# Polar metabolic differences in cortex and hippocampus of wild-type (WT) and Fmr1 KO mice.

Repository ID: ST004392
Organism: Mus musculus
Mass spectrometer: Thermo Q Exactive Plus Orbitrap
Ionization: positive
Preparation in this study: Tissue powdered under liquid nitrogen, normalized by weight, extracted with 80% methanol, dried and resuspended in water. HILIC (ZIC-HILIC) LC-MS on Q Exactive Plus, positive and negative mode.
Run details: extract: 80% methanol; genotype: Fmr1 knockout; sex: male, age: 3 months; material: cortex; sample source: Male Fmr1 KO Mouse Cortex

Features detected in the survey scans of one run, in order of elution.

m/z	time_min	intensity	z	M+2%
81.289	1.53	1.7e5	-	-
940.497	1.53	1.6e5	2	-
125.000	1.53	1.6e5	-	-
720.588	1.53	1.5e5	1	-
87.624	1.53	1.2e5	-	-
748.584	1.53	1.1e5	-	-
790.533	1.53	8.9e4	-	-
81.401	1.53	7.4e4	-	-
300.253	1.53	6.5e4	-	-
183.641	1.53	5.7e4	-	-
542.427	1.53	4.6e4	-	-
704.580	1.56	1.6e5	-	-
782.646	1.56	1.6e5	1	-
84.733	1.56	1.1e5	-	-
85.394	1.56	8.1e4	-	-
454.374	1.56	6.9e4	-	-
313.329	1.56	5.6e4	-	-
752.558	1.58	5.3e5	1	22
810.679	1.58	3.1e5	1	-
746.569	1.58	2.8e5	-	-
800.660	1.58	2.0e5	1	-
702.542	1.58	1.9e5	1	-
612.556	1.58	1.4e5	-	-
372.293	1.58	1.2e5	-	-
592.324	1.58	1.1e5	-	-
775.544	1.58	1.0e5	-	-
594.582	1.58	1.0e5	-	-
719.433	1.58	1.0e5	-	-
814.671	1.58	9.6e4	-	-
383.330	1.58	8.3e4	-	-
480.514	1.58	6.0e4	-	-
401.341	1.60	6.5e5	1	-
454.155	1.60	5.2e5	1	-
718.537	1.60	2.3e5	-	-
778.570	1.60	2.0e5	-	-
385.346	1.60	1.5e5	-	-
784.664	1.60	1.2e5	-	-
928.005	1.60	1.2e5	2	-
814.630	1.60	1.0e5	1	-
196.060	1.60	9.7e4	-	-
214.071	1.60	8.3e4	-	-
826.676	1.60	7.1e4	-	-
795.627	1.60	6.5e4	-	-
726.538	1.60	6.2e4	-	-
536.577	1.60	5.5e4	-	-
367.336	1.60	5.4e4	-	-
728.603	1.63	6.0e5	-	-
918.485	1.63	2.6e5	2	-
73.137	1.63	2.1e5	-	-
339.289	1.63	2.0e5	-	-
910.988	1.63	1.9e5	-	-
73.025	1.63	1.8e5	-	-
744.553	1.63	1.8e5	1	-
197.044	1.63	1.7e5	-	-
126.055	1.63	1.4e5	-	-
385.273	1.63	9.5e4	-	-
270.279	1.63	9.0e4	-	-
812.654	1.63	8.6e4	-	-
508.545	1.63	8.3e4	-	-
415.211	1.63	7.4e4	-	-
898.782	1.63	7.4e4	-	-
911.489	1.63	7.2e4	-	-
710.592	1.65	5.5e5	1	-
204.087	1.65	3.8e5	-	-
284.294	1.65	3.5e5	1	-
186.076	1.65	2.9e5	-	-
546.524	1.65	2.8e5	1	-
872.645	1.65	2.3e5	1	-
890.655	1.65	2.1e5	1	-
144.065	1.65	1.9e5	-	-
828.691	1.65	1.8e5	1	-
102.165	1.65	1.3e5	-	-
576.571	1.65	1.1e5	-	-
281.247	1.65	1.1e5	-	-
282.279	1.65	1.0e5	-	-
936.519	1.65	1.0e5	2	-
167.034	1.65	1.0e5	-	-
179.034	1.65	9.7e4	-	-
930.482	1.65	7.5e4	-	-
150.055	1.65	7.4e4	-	-
110.060	1.65	7.2e4	-	-
819.287	1.65	7.0e4	-	-
896.768	1.65	7.0e4	-	-
102.277	1.65	6.2e4	-	-
922.000	1.65	6.0e4	-	-
933.507	1.67	2.0e5	2	-
526.293	1.67	2.0e5	1	-
102.221	1.67	1.1e5	-	-
395.292	1.67	1.0e5	-	-
378.265	1.67	8.6e4	-	-
728.559	1.67	8.5e4	-	-
168.065	1.67	7.3e4	-	-
103.956	1.70	3.7e5	-	-
303.232	1.70	3.3e5	-	-
910.487	1.70	1.8e5	-	-
780.589	1.70	1.7e5	1	-
860.313	1.70	1.5e5	1	-
286.237	1.70	1.4e5	-	-
922.783	1.70	1.0e5	1	-
568.339	1.70	9.5e4	-	-
602.338	1.70	9.0e4	-	-
219.174	1.70	7.4e4	-	-
300.290	1.70	6.9e4	-	-
288.199	1.70	6.6e4	-	-
265.180	1.70	5.7e4	-	-
570.282	1.72	7.0e5	1	-
583.324	1.72	5.9e5	1	-
482.324	1.72	2.5e5	-	-
921.499	1.72	1.9e5	-	-
304.175	1.72	1.9e5	-	-
326.163	1.72	1.3e5	-	-
244.227	1.72	1.3e5	-	-
295.226	1.72	1.2e5	-	-
524.298	1.72	1.2e5	-	-
990.340	1.72	1.1e5	-	-
604.295	1.72	1.1e5	-	-
581.308	1.72	1.1e5	-	-
923.485	1.72	9.7e4	-	-
229.236	1.72	7.8e4	-	-
621.303	1.75	3.8e5	1	-
272.258	1.75	2.8e5	-	-
502.292	1.75	1.9e5	-	-
759.636	1.75	1.5e5	-	-
279.231	1.75	1.5e5	-	-
159.065	1.75	1.2e5	-	-
297.242	1.75	1.1e5	-	-
147.080	1.75	1.0e5	-	-
791.624	1.75	8.2e4	-	-
452.221	1.75	8.2e4	-	-
253.216	1.75	8.1e4	-	-
348.201	1.75	7.3e4	-	-
601.334	1.77	3.0e5	-	-
526.314	1.77	1.5e5	-	-
573.303	1.77	1.2e5	-	-
214.216	1.77	1.2e5	-	-
284.961	1.77	1.1e5	-	-
286.958	1.77	1.1e5	-	-
272.222	1.77	1.1e5	-	-
251.200	1.77	9.6e4	-	-
386.275	1.77	8.7e4	-	-
221.117	1.77	7.7e4	-	-
246.152	1.77	7.4e4	-	-
191.179	1.77	5.9e4	-	-
352.248	1.79	6.3e5	1	-
449.348	1.79	4.6e5	-	-
237.148	1.79	2.9e5	-	-
398.290	1.79	2.3e5	-	-
435.167	1.79	1.6e5	-	-
480.308	1.79	1.6e5	-	-
240.232	1.79	1.3e5	-	-
143.118	1.79	1.2e5	-	-
495.327	1.79	1.1e5	-	-
520.339	1.79	1.1e5	-	-
115.087	1.79	1.0e5	-	-
271.205	1.79	9.5e4	-	-
271.154	1.79	9.2e4	-	-
124.087	1.79	8.4e4	-	-
236.113	1.79	8.0e4	-	-
85.076	1.79	7.8e4	-	-
281.189	1.79	6.9e4	-	-
89.071	1.79	6.8e4	-	-
255.159	1.82	6.7e5	1	-
530.529	1.82	6.7e5	-	-
292.202	1.82	6.1e5	1	-
233.153	1.82	4.3e5	1	-
200.201	1.82	3.2e5	-	-
603.292	1.82	2.8e5	-	-
400.342	1.82	2.3e5	-	-
167.070	1.82	1.6e5	-	-
562.302	1.82	1.5e5	-	-
163.075	1.82	1.5e5	-	-
258.116	1.82	1.3e5	-	-
139.123	1.82	1.2e5	-	-
309.227	1.82	1.2e5	-	-
426.357	1.82	1.1e5	-	-
545.343	1.82	1.1e5	-	-
173.132	1.82	1.0e5	-	-
331.204	1.82	1.0e5	-	-
153.091	1.82	9.7e4	-	-
221.153	1.82	9.3e4	-	-
175.112	1.82	9.2e4	-	-
257.190	1.82	9.1e4	-	-
289.216	1.82	9.1e4	-	-
161.132	1.82	8.8e4	-	-
149.132	1.82	8.6e4	-	-
483.327	1.82	7.9e4	-	-
110.060	1.82	6.9e4	-	-
187.148	1.82	6.4e4	-	-
83.061	1.82	6.3e4	-	-
175.148	1.82	5.9e4	-	-
113.060	1.84	3.3e5	-	-
468.308	1.84	3.0e5	-	-
555.293	1.84	2.6e5	1	-
272.185	1.84	1.9e5	-	-
191.143	1.84	1.6e5	-	-
139.112	1.84	1.3e5	-	-
179.107	1.84	1.3e5	-	-
225.148	1.84	9.8e4	-	-
151.112	1.84	9.8e4	-	-
223.169	1.84	7.7e4	-	-
342.248	1.84	7.4e4	-	-
280.162	1.84	6.3e4	-	-
192.138	1.84	5.5e4	-	-
233.117	1.87	6.7e5	1	21
251.128	1.87	5.0e5	-	-
372.310	1.87	2.3e5	-	-
195.138	1.87	2.0e5	-	-
454.292	1.87	2.0e5	-	-
111.081	1.87	1.7e5	-	-
205.122	1.87	1.6e5	-	-
105.070	1.87	1.4e5	-	-
251.185	1.87	1.4e5	-	-
228.196	1.87	1.4e5	-	-
251.164	1.87	1.2e5	-	-
212.201	1.87	1.2e5	-	-
398.326	1.87	1.1e5	-	-
209.154	1.87	1.1e5	-	-
161.096	1.87	1.0e5	-	-
816.645	1.87	9.8e4	-	-
254.211	1.87	9.7e4	-	-
275.200	1.87	9.6e4	-	-
215.143	1.87	9.1e4	-	-
212.091	1.87	8.8e4	-	-
203.107	1.87	8.7e4	-	-
325.222	1.87	8.3e4	-	-
167.107	1.87	7.8e4	-	-
99.081	1.87	6.9e4	-	-
197.154	1.87	6.9e4	-	-
123.081	1.89	5.0e5	1	-
408.162	1.89	4.4e5	1	-
230.211	1.89	4.4e5	-	-
544.339	1.89	3.4e5	-	-
494.324	1.89	3.3e5	-	-
288.253	1.89	3.0e5	-	-
195.102	1.89	2.9e5	-	-
107.049	1.89	2.8e5	-	-
370.295	1.89	2.3e5	-	-
97.065	1.89	2.3e5	-	-
219.138	1.89	1.9e5	-	-
230.248	1.89	1.9e5	-	-
149.060	1.89	1.6e5	-	-
311.206	1.89	1.4e5	-	-
149.096	1.89	1.4e5	-	-
107.086	1.89	1.4e5	-	-
137.096	1.89	1.4e5	-	-
172.169	1.89	1.3e5	-	-
235.133	1.89	1.3e5	-	-
315.136	1.89	1.2e5	-	-
135.117	1.89	1.2e5	-	-
217.122	1.89	1.1e5	-	-
211.133	1.89	1.0e5	-	-
217.107	1.89	1.0e5	-	-
139.075	1.89	1.0e5	-	-
99.044	1.89	8.5e4	-	-
317.153	1.89	7.0e4	-	-
316.284	1.89	6.8e4	-	-
205.159	1.89	6.5e4	-	-
214.099	1.89	6.1e4	-	-
118.065	1.91	2.4e5	-	-
281.196	1.91	1.7e5	-	-
177.127	1.91	1.3e5	-	-
813.687	1.91	1.0e5	-	-
125.096	1.91	9.8e4	-	-
469.312	1.91	9.1e4	-	-
181.122	1.91	9.0e4	-	-
241.180	1.91	8.4e4	-	-
302.219	1.91	8.4e4	-	-
291.195	1.91	7.7e4	-	-
476.306	1.91	7.4e4	-	-
159.117	1.91	7.2e4	-	-
197.117	1.91	6.0e4	-	-
319.226	1.94	4.9e5	1	-
337.237	1.94	4.0e5	1	-
109.101	1.94	2.1e5	-	-
216.196	1.94	1.9e5	-	-
424.215	1.94	1.6e5	-	-
237.169	1.94	1.5e5	-	-
123.117	1.94	1.2e5	-	-
432.279	1.94	1.2e5	-	-
163.148	1.94	9.8e4	-	-
207.138	1.94	9.5e4	-	-
303.173	1.94	9.1e4	-	-
277.199	1.94	8.3e4	-	-
247.133	1.94	8.0e4	-	-
600.360	1.94	7.5e4	-	-
344.279	1.96	7.1e5	1	-
267.180	1.96	4.1e5	-	-
684.272	1.96	3.6e5	1	-
287.081	1.96	2.7e5	-	-
343.295	1.96	2.4e5	-	-
146.118	1.96	2.1e5	-	-
121.101	1.96	1.9e5	-	-
698.288	1.96	1.7e5	-	-
141.091	1.96	1.3e5	-	-
328.233	1.96	1.3e5	-	-
213.148	1.96	1.3e5	-	-
201.127	1.96	1.2e5	-	-
235.169	1.96	1.2e5	-	-
169.086	1.96	1.2e5	-	-
115.076	1.96	1.1e5	-	-
342.264	1.96	1.0e5	-	-
181.159	1.96	9.7e4	-	-
117.070	1.96	8.3e4	-	-
93.070	1.96	8.0e4	-	-
267.159	1.96	7.9e4	-	-
301.216	1.99	3.6e5	-	-
274.274	1.99	3.4e5	-	-
198.185	1.99	2.8e5	-	-
279.170	1.99	2.8e5	-	-
95.086	1.99	2.4e5	-	-
180.175	1.99	2.3e5	-	-
305.153	1.99	2.1e5	-	-
388.254	1.99	2.0e5	-	-
208.170	1.99	1.7e5	-	-
193.122	1.99	1.5e5	-	-
132.102	1.99	1.4e5	-	-
155.107	1.99	1.3e5	-	-
297.191	1.99	1.3e5	-	-
314.217	1.99	1.2e5	-	-
165.091	1.99	8.8e4	-	-
95.050	1.99	8.7e4	-	-
257.222	1.99	8.4e4	-	-
189.164	1.99	6.5e4	-	-
156.138	2.01	5.7e5	-	-
223.154	2.01	4.2e5	-	-
316.248	2.01	3.3e5	-	-
344.228	2.01	2.5e5	-	-
526.258	2.01	1.4e5	-	-
109.065	2.01	1.2e5	-	-
328.248	2.01	1.2e5	-	-
265.216	2.01	1.1e5	-	-
265.143	2.01	9.7e4	-	-
145.101	2.01	9.0e4	-	-
380.256	2.01	8.8e4	-	-
316.223	2.01	8.4e4	-	-
387.260	2.01	8.3e4	-	-
564.535	2.01	8.3e4	-	-
566.550	2.04	6.8e5	1	-
369.351	2.04	4.8e5	1	-
73.026	2.04	4.6e5	-	-
253.164	2.04	3.7e5	-	-
283.175	2.04	2.8e5	-	-
300.202	2.04	2.7e5	-	-
197.044	2.04	2.7e5	-	-
245.186	2.04	2.2e5	-	-
287.141	2.04	1.6e5	-	-
314.232	2.04	1.4e5	-	-
167.034	2.04	1.2e5	-	-
333.206	2.04	1.2e5	-	-
249.148	2.04	1.1e5	-	-
168.066	2.04	1.1e5	-	-
191.107	2.04	1.1e5	-	-
150.055	2.04	1.0e5	-	-
81.070	2.04	1.0e5	-	-
209.117	2.04	9.6e4	-	-
83.050	2.04	9.1e4	-	-
150.058	2.04	8.8e4	-	-
182.045	2.04	8.3e4	-	-
136.039	2.04	7.6e4	-	-
98.060	2.04	7.1e4	-	-
121.029	2.06	7.2e5	-	-
275.142	2.06	4.9e5	-	-
231.170	2.06	4.7e5	-	-
275.106	2.06	4.5e5	-	-
198.149	2.06	4.0e5	-	-
212.164	2.06	3.7e5	-	-
209.138	2.06	3.5e5	-	-
288.217	2.06	3.5e5	-	-
138.055	2.06	3.2e5	-	-
316.102	2.06	3.1e5	-	-
151.039	2.06	3.1e5	-	-
256.081	2.06	3.0e5	-	-
583.198	2.06	2.7e5	-	-
334.113	2.06	2.1e5	-	-
812.367	2.06	1.9e5	-	-
196.060	2.06	1.9e5	-	-
245.138	2.06	1.9e5	-	-
214.071	2.06	1.7e5	-	-
576.571	2.06	1.7e5	-	-
216.069	2.06	1.5e5	-	-
990.339	2.06	1.5e5	-	-
232.081	2.06	1.5e5	-	-
179.034	2.06	1.5e5	-	-
594.582	2.06	1.5e5	-	-
745.250	2.06	1.4e5	-	-
373.244	2.06	1.2e5	-	-
328.223	2.06	1.2e5	-	-
183.101	2.06	1.1e5	-	-
381.188	2.06	1.0e5	-	-
360.274	2.06	9.8e4	-	-
215.055	2.06	9.4e4	-	-
120.081	2.08	5.9e5	-	-
238.107	2.08	4.3e5	-	-
318.181	2.08	3.4e5	-	-
434.195	2.08	2.7e5	-	-
204.123	2.08	2.3e5	-	-
172.133	2.08	2.1e5	-	-
458.195	2.08	2.0e5	-	-
166.086	2.08	1.9e5	-	-
462.190	2.08	1.9e5	-	-
